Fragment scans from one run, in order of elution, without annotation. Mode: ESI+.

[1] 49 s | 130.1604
```
130.158=1.00
84.963=0.10
115.998=0.09
```

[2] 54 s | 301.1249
```
301.125=1.00
181.061=0.37
233.147=0.27
217.131=0.24
```

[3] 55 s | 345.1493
```
345.150=1.00
331.146=0.12
331.396=0.12
253.155=0.10
275.184=0.09
```

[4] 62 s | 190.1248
```
190.125=1.00
151.006=0.22
121.060=0.15
```

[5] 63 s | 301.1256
```
301.129=1.00
174.969=0.10
200.946=0.03
```

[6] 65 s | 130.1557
```
130.159=1.00
125.914=0.12
84.961=0.11
```

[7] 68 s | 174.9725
```
174.974=1.00
97.992=0.19
151.943=0.18
141.965=0.17
157.048=0.15
168.996=0.04
```

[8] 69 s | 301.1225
```
164.078=1.00
275.916=0.94
244.146=0.78
284.960=0.63
268.940=0.54
214.919=0.48
```

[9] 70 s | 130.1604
```
130.157=1.00
74.096=0.10
102.974=0.09
119.034=0.05
```

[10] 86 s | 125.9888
```
84.959=1.00
125.987=0.12
102.964=0.09
107.992=0.04
```

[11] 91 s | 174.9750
```
156.963=1.00
97.994=0.60
133.922=0.29
72.054=0.18
```

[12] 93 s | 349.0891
```
349.088=1.00
141.989=0.18
265.904=0.18
345.088=0.10
```

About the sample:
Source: Rosmarinus officinalis
Acquired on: Maxis II qTOF
Setting: plant zone 3
Material: leaf
Method: Maxis II qTOF
Project: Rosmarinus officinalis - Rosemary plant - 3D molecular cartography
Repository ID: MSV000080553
